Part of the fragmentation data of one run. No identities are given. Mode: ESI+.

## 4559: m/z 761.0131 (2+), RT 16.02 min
186.9951 <100>
104.9922 <59>
268.9977 <42>

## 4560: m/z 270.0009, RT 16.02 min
104.9923 <100>
105.9956 <49>

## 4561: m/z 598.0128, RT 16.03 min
104.9922 <100>
186.9953 <82>
187.9986 <33>
105.9956 <17>
268.9979 <9>
270.0014 <7>

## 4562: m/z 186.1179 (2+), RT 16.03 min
186.1181 <100>
117.4160 <1>
166.4854 <1>
164.4090 <1>
112.8839 <1>
135.5523 <1>
120.8290 <1>
64.6889 <1>
86.3080 <1>
90.0730 <1>
120.4617 <1>
110.8374 <1>
61.2955 <1>
117.8823 <1>
96.8132 <1>
80.5067 <1>
100.0529 <1>
151.8529 <1>
56.1085 <1>
80.5041 <1>
50.4296 <1>
60.7619 <1>
54.6781 <1>
52.8808 <1>

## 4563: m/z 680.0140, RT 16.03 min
186.9953 <100>
104.9922 <64>
187.9986 <32>
268.9979 <26>
270.0013 <15>
105.9956 <9>

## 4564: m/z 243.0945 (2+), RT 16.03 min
123.0528 <100>
143.0315 <71>
243.0948 <66>
225.0844 <5>
165.0634 <5>

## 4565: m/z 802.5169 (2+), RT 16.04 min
268.9979 <100>
186.9953 <71>
270.0013 <9>
433.0041 <5>
187.9987 <5>

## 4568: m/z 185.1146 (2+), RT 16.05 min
185.1148 <100>
91.6240 <4>
134.8994 <1>
107.2460 <1>
128.3019 <1>
108.6639 <1>
177.6506 <1>
57.6493 <1>
124.3077 <1>
84.1751 <1>
73.6621 <1>
116.1279 <1>
53.0645 <1>
62.2189 <1>
85.6271 <1>
83.5327 <1>
81.3862 <1>
57.4430 <1>

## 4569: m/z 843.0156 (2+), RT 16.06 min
268.9979 <100>
186.9953 <63>

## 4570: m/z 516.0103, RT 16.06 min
104.9923 <100>
186.9953 <59>
187.9987 <28>
105.9956 <20>

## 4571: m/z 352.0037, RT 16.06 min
104.9923 <100>
105.9956 <31>
186.9953 <9>
187.9987 <8>

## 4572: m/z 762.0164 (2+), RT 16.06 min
186.9952 <100>
104.9922 <66>
268.9978 <37>
187.9986 <25>
270.0013 <16>
105.9956 <7>

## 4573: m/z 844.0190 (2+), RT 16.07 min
268.9978 <100>
186.9952 <72>
270.0012 <36>
187.9986 <15>

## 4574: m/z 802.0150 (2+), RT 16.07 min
268.9979 <100>
186.9953 <67>
433.0040 <6>

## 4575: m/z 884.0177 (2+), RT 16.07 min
268.9979 <100>
186.9953 <56>
433.0040 <9>
351.0008 <4>

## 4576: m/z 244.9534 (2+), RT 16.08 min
80.9478 <100>
104.9923 <46>

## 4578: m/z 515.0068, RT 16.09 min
104.9922 <100>
186.9953 <72>
268.9979 <5>

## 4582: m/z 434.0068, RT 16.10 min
104.9922 <100>
105.9956 <24>
186.9953 <18>
187.9986 <11>

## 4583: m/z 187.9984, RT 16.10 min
104.9922 <100>
105.9956 <98>

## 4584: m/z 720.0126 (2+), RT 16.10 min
186.9952 <100>
268.9978 <100>
104.9922 <57>

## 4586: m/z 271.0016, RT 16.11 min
104.9922 <100>
106.9964 <48>
105.9956 <10>

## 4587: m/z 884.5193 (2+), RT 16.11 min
268.9977 <100>
186.9952 <57>
433.0037 <9>
270.0011 <8>
351.0005 <5>

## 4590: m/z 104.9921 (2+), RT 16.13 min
77.0105 <100>
92.1980 <96>
111.6754 <87>
83.0670 <81>
95.7559 <80>
63.8544 <80>
56.6671 <78>
113.3392 <78>
74.2897 <73>
84.8034 <73>

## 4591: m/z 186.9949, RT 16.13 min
104.9922 <100>

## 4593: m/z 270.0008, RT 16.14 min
104.9923 <100>
105.9956 <49>

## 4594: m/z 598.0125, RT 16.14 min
104.9922 <100>
186.9953 <80>
187.9986 <32>
105.9956 <16>
268.9979 <8>
270.0013 <6>

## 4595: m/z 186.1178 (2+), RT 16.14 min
186.1181 <100>
138.0434 <1>
184.3612 <1>
90.8957 <1>
149.6859 <1>
118.6721 <1>
123.4220 <1>
80.9532 <1>
79.8784 <1>
58.6230 <1>
51.3889 <1>

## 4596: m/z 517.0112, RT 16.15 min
104.9922 <100>
186.9952 <52>
188.9995 <22>
106.9964 <17>
187.9986 <11>
105.9956 <10>

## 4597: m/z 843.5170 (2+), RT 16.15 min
268.9975 <100>
186.9951 <66>
270.0008 <6>

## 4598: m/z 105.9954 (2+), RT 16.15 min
64.9273 <100>
82.3188 <25>
105.9953 <23>
99.8039 <22>
111.3661 <21>
69.5276 <21>
80.8271 <20>
58.8238 <20>
70.4481 <20>
65.2527 <20>
70.7119 <20>
75.4023 <19>
59.8945 <19>
54.6713 <18>
55.2300 <18>
65.5827 <18>
66.6672 <18>
71.1321 <17>
52.5134 <17>
66.9570 <16>

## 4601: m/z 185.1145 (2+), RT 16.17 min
185.1147 <100>
141.3571 <1>
201.5408 <1>
112.1469 <1>
166.2594 <1>
137.5103 <1>
194.8189 <1>
55.7512 <1>
198.1229 <1>
142.4199 <1>
77.2685 <1>
60.3952 <1>
60.0197 <1>
61.5210 <1>

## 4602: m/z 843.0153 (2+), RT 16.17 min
268.9978 <100>
186.9952 <64>

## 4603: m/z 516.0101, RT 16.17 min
104.9922 <100>
186.9952 <57>
187.9986 <27>
105.9956 <20>

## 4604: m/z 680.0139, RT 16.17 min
186.9952 <100>
104.9922 <66>
187.9986 <32>
268.9978 <26>
270.0012 <15>
105.9955 <9>

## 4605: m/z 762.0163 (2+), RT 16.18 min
186.9952 <100>
104.9922 <67>
268.9978 <39>
187.9986 <26>
270.0012 <16>
105.9955 <7>

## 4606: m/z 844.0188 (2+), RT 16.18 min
268.9978 <100>
186.9952 <70>
270.0012 <37>
187.9986 <15>

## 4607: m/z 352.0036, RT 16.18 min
104.9922 <100>
105.9956 <33>
186.9953 <8>
187.9987 <8>

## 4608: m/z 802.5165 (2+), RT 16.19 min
268.9978 <100>
186.9952 <71>
270.0012 <10>
433.0039 <6>
187.9986 <4>

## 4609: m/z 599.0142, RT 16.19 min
104.9922 <100>
186.9953 <76>
188.9995 <24>
187.9986 <15>
106.9964 <12>
105.9956 <9>
268.9978 <7>
271.0023 <5>

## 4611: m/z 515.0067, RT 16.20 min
104.9922 <100>
186.9953 <71>
268.9979 <5>

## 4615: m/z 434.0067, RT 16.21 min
104.9922 <100>
105.9956 <25>
186.9953 <17>
187.9986 <11>

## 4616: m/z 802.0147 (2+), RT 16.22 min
268.9979 <100>
186.9953 <69>
433.0040 <6>

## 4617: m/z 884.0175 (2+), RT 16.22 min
268.9979 <100>
186.9953 <54>
433.0041 <9>
351.0008 <5>

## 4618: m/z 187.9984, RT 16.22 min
104.9923 <100>
105.9956 <96>

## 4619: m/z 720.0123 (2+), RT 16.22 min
268.9978 <100>
186.9952 <99>
104.9922 <57>

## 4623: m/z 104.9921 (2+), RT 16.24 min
84.2178 <100>
111.1266 <90>
115.1430 <88>
77.7430 <86>
69.2709 <82>
75.6395 <81>
71.6214 <80>
51.4504 <76>
53.2445 <73>
60.6184 <69>

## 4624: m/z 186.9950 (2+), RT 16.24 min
104.9923 <100>

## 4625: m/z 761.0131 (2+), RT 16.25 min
186.9952 <100>
104.9922 <56>
268.9978 <43>

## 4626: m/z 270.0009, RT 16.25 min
104.9922 <100>
105.9956 <49>

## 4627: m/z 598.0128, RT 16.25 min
104.9922 <100>
186.9953 <82>
187.9986 <33>
105.9956 <17>
268.9979 <8>
270.0013 <7>

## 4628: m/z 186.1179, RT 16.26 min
186.1181 <100>
143.9344 <1>
110.0250 <1>
145.8840 <1>
58.0175 <1>

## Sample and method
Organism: Mus musculus
Instrument: Thermo Exactive Plus Orbitrap
Genotype: wild type
Time: 9 h
Method: HILIC, positive mode
Material: bone marrow-derived macrophages
Treatment: cystine starvation plus LPS
Sample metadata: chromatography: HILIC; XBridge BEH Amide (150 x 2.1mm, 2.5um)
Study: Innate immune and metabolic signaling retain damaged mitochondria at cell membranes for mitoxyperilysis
